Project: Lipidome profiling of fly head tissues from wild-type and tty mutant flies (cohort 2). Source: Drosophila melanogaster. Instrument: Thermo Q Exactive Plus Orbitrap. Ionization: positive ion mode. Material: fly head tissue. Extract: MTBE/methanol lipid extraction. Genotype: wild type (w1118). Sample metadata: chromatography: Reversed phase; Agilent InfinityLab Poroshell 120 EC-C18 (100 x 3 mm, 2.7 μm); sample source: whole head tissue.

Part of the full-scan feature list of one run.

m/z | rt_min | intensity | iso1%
695.652 | 16.96 | 1.3e5 | -
822.790 | 16.96 | 1.2e5 | 70
963.913 | 16.99 | 5.2e5 | 38
977.677 | 16.99 | 4.6e5 | -
917.835 | 16.99 | 4.5e5 | -
899.745 | 16.99 | 2.7e5 | 66
886.821 | 17.00 | 3.3e5 | 58
882.829 | 17.00 | 1.4e5 | -
699.547 | 17.00 | 1.8e5 | 65
962.910 | 17.01 | 7.1e5 | -
848.805 | 17.01 | 1.4e5 | -
766.579 | 17.01 | 1.3e5 | -
706.649 | 17.02 | 5.3e5 | 59
974.910 | 17.02 | 4.9e5 | -
371.315 | 17.02 | 4.8e5 | 26
309.257 | 17.02 | 3.6e5 | 21
950.901 | 17.02 | 2.9e5 | -
989.929 | 17.02 | 1.7e5 | -
910.790 | 17.05 | 5.6e5 | -
975.913 | 17.05 | 3.0e5 | -
988.926 | 17.05 | 2.2e5 | -
402.227 | 17.06 | 2.7e5 | -
765.576 | 17.06 | 2.7e5 | -
692.633 | 17.06 | 1.8e5 | -
690.617 | 17.06 | 1.5e5 | -
925.761 | 17.06 | 1.4e5 | -
930.847 | 17.08 | 9.6e5 | 64
909.787 | 17.08 | 8.6e5 | -
911.793 | 17.08 | 2.1e5 | 29
935.803 | 17.08 | 1.9e5 | -
654.618 | 17.08 | 1.8e5 | -
383.366 | 17.09 | 6.9e5 | 33
315.122 | 17.09 | 2.1e5 | -
659.573 | 17.11 | 1.5e5 | -
936.806 | 17.11 | 1.2e5 | -
311.273 | 17.13 | 1.5e5 | 30
360.180 | 17.14 | 2.7e5 | 24
897.787 | 17.14 | 2.4e5 | 62
956.863 | 17.14 | 1.7e5 | 89
842.764 | 17.18 | 2.4e5 | 28
701.563 | 17.18 | 1.8e5 | 51
907.886 | 17.18 | 1.3e5 | 49
708.665 | 17.19 | 2.8e5 | 58
841.761 | 17.20 | 4.1e5 | -
906.883 | 17.20 | 2.0e5 | -
668.634 | 17.21 | 3.2e5 | -
398.386 | 17.22 | 4.6e5 | -
867.776 | 17.24 | 5.0e5 | 72
669.637 | 17.24 | 1.7e5 | 33
924.806 | 17.24 | 1.5e5 | 48
932.899 | 17.25 | 2.2e5 | 68
673.589 | 17.25 | 1.6e5 | 55
923.803 | 17.27 | 2.3e5 | -
869.783 | 17.27 | 1.2e5 | -
944.863 | 17.28 | 4.2e5 | -
893.792 | 17.28 | 2.5e5 | -
946.915 | 17.28 | 1.4e5 | 65
945.866 | 17.31 | 2.8e5 | -
486.355 | 17.31 | 2.1e5 | -
800.698 | 17.31 | 1.6e5 | 64
888.837 | 17.32 | 9.2e5 | 58
419.315 | 17.32 | 4.7e5 | -
364.233 | 17.32 | 3.5e5 | -
366.264 | 17.32 | 3.0e5 | -
881.835 | 17.32 | 2.4e5 | 37
478.389 | 17.32 | 2.2e5 | -
762.635 | 17.32 | 1.7e5 | 48
548.503 | 17.32 | 1.7e5 | -
1027.998 | 17.32 | 1.7e5 | -
313.288 | 17.32 | 1.6e5 | -
705.715 | 17.32 | 1.4e5 | -
386.377 | 17.32 | 1.6e5 | -
432.332 | 17.32 | 1.4e5 | -
507.423 | 17.32 | 1.4e5 | -
977.929 | 17.33 | 2.2e5 | -
703.708 | 17.34 | 8.7e5 | 56
696.606 | 17.34 | 4.0e5 | 52
890.845 | 17.34 | 1.6e5 | -
894.795 | 17.34 | 1.5e5 | 28
388.342 | 17.34 | 1.5e5 | 23
1003.945 | 17.34 | 1.4e5 | -
913.809 | 17.34 | 1.2e5 | -
1026.994 | 17.35 | 2.5e5 | -
309.203 | 17.35 | 1.3e5 | -
515.424 | 17.35 | 1.2e5 | -
850.821 | 17.35 | 1.2e5 | -
447.347 | 17.37 | 1.5e5 | -
694.649 | 17.38 | 8.1e5 | 59
911.803 | 17.38 | 6.0e5 | -
976.925 | 17.38 | 3.0e5 | -
1002.941 | 17.38 | 1.8e5 | -
990.941 | 17.38 | 1.6e5 | -
658.651 | 17.38 | 1.5e5 | -
700.607 | 17.38 | 1.3e5 | -
689.693 | 17.38 | 1.3e5 | -
937.818 | 17.40 | 4.0e5 | 60
912.806 | 17.40 | 3.4e5 | -
699.604 | 17.41 | 2.5e5 | -
960.886 | 17.41 | 2.5e5 | -
1005.709 | 17.41 | 1.8e5 | 67
